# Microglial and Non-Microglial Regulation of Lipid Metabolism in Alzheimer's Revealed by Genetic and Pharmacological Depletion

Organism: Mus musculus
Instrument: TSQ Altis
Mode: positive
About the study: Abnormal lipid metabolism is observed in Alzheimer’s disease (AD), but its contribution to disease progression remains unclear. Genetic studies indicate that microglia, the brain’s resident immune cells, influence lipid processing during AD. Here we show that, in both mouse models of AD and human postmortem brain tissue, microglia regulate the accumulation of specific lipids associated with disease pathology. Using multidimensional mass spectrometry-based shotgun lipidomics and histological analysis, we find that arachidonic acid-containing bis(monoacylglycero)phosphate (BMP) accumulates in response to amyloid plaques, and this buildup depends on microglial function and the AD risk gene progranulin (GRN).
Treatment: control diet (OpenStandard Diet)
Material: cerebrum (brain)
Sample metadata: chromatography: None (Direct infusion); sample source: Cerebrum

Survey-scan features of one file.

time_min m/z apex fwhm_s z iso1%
6.00 991.0 2.3e5 7 - -
6.00 950.9 1.9e5 6 - -
6.03 954.6 2.3e5 9 - -
6.05 960.5 2.6e5 43 - -
6.05 945.8 2.5e5 6 - -
6.07 931.5 2.6e5 4 - -
6.07 946.5 2.6e5 7 - -
6.07 956.1 2.4e5 8 - -
6.07 624.2 2.4e5 6 - -
6.08 644.7 2.6e5 3 - -
6.08 610.0 2.6e5 14 - -
6.08 686.6 2.4e5 5 - -
6.08 961.1 2.2e5 9 - -
6.08 886.0 2.2e5 4 - -
6.09 922.5 2.4e5 16 - -
6.09 904.2 2.4e5 6 - -
6.11 963.8 2.6e5 14 - -
6.11 927.1 2.4e5 23 - -
6.11 900.3 2.0e5 8 - -
6.15 714.1 2.6e5 5 - -
6.15 983.1 2.5e5 22 - -
6.15 964.2 2.2e5 6 - -
6.16 991.1 2.6e5 30 - -
6.16 965.3 2.5e5 4 - -
6.17 976.4 2.5e5 25 - -
6.17 929.1 2.4e5 17 - -
6.20 614.7 2.6e5 11 - -
6.20 957.8 2.5e5 22 - -
6.21 668.7 2.6e5 14 - -
6.21 966.3 2.3e5 11 - -
6.23 917.3 2.6e5 19 - -
6.23 930.0 2.5e5 7 - -
6.23 928.9 2.4e5 14 - -
6.23 935.0 1.9e5 7 - -
6.24 921.9 2.3e5 18 - -
6.25 628.7 2.5e5 13 - -
6.25 944.1 2.5e5 14 - -
6.25 976.0 2.4e5 40 - -
6.27 903.9 2.5e5 10 - -
6.28 946.6 2.6e5 20 - -
6.28 931.7 2.5e5 35 - -
6.28 720.0 2.4e5 8 - -
6.28 626.6 2.4e5 14 - -
6.28 984.4 2.3e5 6 - -
6.28 975.8 2.2e5 15 - -
6.29 995.9 2.5e5 26 - -
6.29 993.5 2.5e5 38 - -
6.29 902.0 2.3e5 5 - -
6.29 630.9 2.3e5 6 - -
6.29 923.3 2.2e5 4 - -
6.31 989.1 2.5e5 28 - -
6.31 971.9 2.4e5 16 - -
6.31 962.4 2.4e5 10 - -
6.31 960.9 2.2e5 12 - -
6.32 933.2 2.4e5 3 - -
6.32 702.1 2.2e5 8 - -
6.32 964.9 2.2e5 11 - -
6.33 919.4 2.5e5 33 - -
6.33 927.9 2.4e5 11 - -
6.33 602.0 2.3e5 10 - -
6.33 924.2 2.1e5 26 - -
6.35 958.4 2.6e5 78 - -
6.35 996.5 2.6e5 38 - -
6.35 636.0 2.6e5 13 - -
6.35 659.9 2.3e5 10 - -
6.36 921.6 2.6e5 22 - -
6.36 992.6 2.5e5 9 - -
6.36 994.7 2.4e5 20 - -
6.37 975.1 2.6e5 24 - -
6.37 927.5 2.5e5 11 - -
6.37 962.1 2.4e5 6 - -
6.37 643.9 2.3e5 8 - -
6.37 690.6 2.2e5 6 - -
6.39 936.2 2.6e5 10 - -
6.39 678.2 2.6e5 10 - -
6.39 957.5 2.5e5 23 - -
6.40 984.1 2.4e5 10 - -
6.41 624.3 2.6e5 14 - -
6.41 964.0 2.5e5 18 - -
6.41 689.1 2.3e5 6 - -
6.41 973.3 2.3e5 6 - -
6.43 905.8 2.6e5 7 - -
6.43 934.6 2.4e5 16 - -
6.43 666.0 2.0e5 5 - -
6.44 932.0 2.5e5 10 - -
6.44 958.7 2.5e5 10 - -
6.44 987.0 2.5e5 22 - -
6.44 946.1 2.4e5 8 - -
6.44 856.0 2.4e5 8 - -
6.44 957.9 2.3e5 5 - -
6.45 937.2 2.4e5 14 - -
6.45 628.0 2.2e5 6 - -
6.45 982.1 2.2e5 9 - -
6.48 610.7 2.6e5 5 - -
6.48 965.1 2.4e5 25 - -
6.48 703.7 2.1e5 9 - -
6.49 664.0 2.6e5 6 - -
6.49 999.4 2.5e5 20 - -
6.49 933.9 2.5e5 10 - -
6.49 993.9 2.4e5 20 - -
6.49 989.4 2.3e5 10 - -
6.49 946.3 2.0e5 6 - -
6.51 885.8 2.5e5 12 - -
6.51 954.1 2.5e5 22 - -
6.51 926.9 2.4e5 6 - -
6.51 941.0 2.3e5 14 - -
6.51 625.8 1.9e5 6 - -
6.52 714.0 2.4e5 24 - -
6.52 881.1 2.3e5 22 - -
6.53 893.9 2.5e5 7 - -
6.53 912.2 2.4e5 6 - -
6.53 623.9 2.3e5 8 - -
6.53 887.3 2.3e5 6 - -
6.53 690.7 2.1e5 6 - -
6.53 609.9 1.6e5 12 - -
6.55 702.3 2.2e5 11 - -
6.56 935.0 2.6e5 13 - -
6.56 910.1 2.6e5 25 - -
6.56 945.8 2.5e5 4 - -
6.56 707.8 2.2e5 6 - -
6.57 903.3 2.6e5 6 - -
6.57 992.3 2.4e5 11 - -
6.60 967.2 2.5e5 23 - -
6.60 988.3 2.3e5 9 - -
6.61 979.2 2.0e5 12 - -
6.63 910.5 2.3e5 14 - -
6.63 975.4 2.2e5 25 - -
6.64 947.2 2.5e5 7 - -
6.64 940.2 2.3e5 6 - -
6.64 858.1 2.2e5 4 - -
6.65 654.9 2.4e5 10 - -
6.65 671.8 1.9e5 11 - -
6.67 907.0 2.3e5 13 - -
6.67 620.4 2.2e5 6 - -
6.68 894.2 2.5e5 15 - -
6.68 660.2 2.4e5 6 - -
6.68 873.2 2.3e5 3 - -
6.69 728.3 2.6e5 15 - -
6.69 980.5 2.6e5 17 - -
6.69 921.9 2.5e5 22 - -
6.71 616.5 2.6e5 8 - -
6.71 869.3 2.5e5 9 - -
6.71 941.4 2.4e5 4 - -
6.71 880.0 2.2e5 12 - -
6.71 990.4 2.2e5 16 - -
6.72 932.5 2.6e5 15 - -
6.72 998.4 2.5e5 23 - -
6.73 987.9 2.2e5 15 - -
6.73 903.4 2.1e5 7 - -
6.75 994.5 2.4e5 8 - -
6.75 926.0 2.4e5 10 - -
6.75 670.8 2.3e5 7 - -
6.75 676.9 2.3e5 10 - -
6.76 864.9 2.4e5 6 - -
6.77 613.9 2.4e5 10 - -
6.77 909.7 2.4e5 6 - -
6.79 648.6 2.6e5 6 - -
6.79 729.7 2.3e5 15 - -
6.79 957.8 2.3e5 8 - -
6.79 961.1 2.2e5 7 - -
6.80 911.0 2.3e5 5 - -
6.80 636.5 2.1e5 14 - -
6.81 873.4 2.5e5 4 - -
6.81 660.6 2.3e5 10 - -
6.83 623.6 2.6e5 14 - -
6.83 960.2 2.4e5 9 - -
6.84 875.3 2.6e5 6 - -
6.84 906.0 2.6e5 9 - -
6.84 671.9 1.6e5 8 - -
6.84 910.2 1.6e5 6 - -
6.84 650.0 1.5e5 6 - -
6.85 640.1 2.2e5 17 - -
6.88 913.0 2.4e5 4 - -
6.89 837.1 2.3e5 9 - -
6.89 714.2 2.3e5 10 - -
6.91 623.0 2.6e5 9 - -
6.91 627.1 2.4e5 9 - -
6.91 689.7 2.3e5 10 - -
6.91 907.8 2.1e5 4 - -
6.91 609.6 2.0e5 7 - -
6.92 703.6 2.4e5 14 - -
6.92 884.0 2.3e5 9 - -
6.95 635.6 1.9e5 5 - -
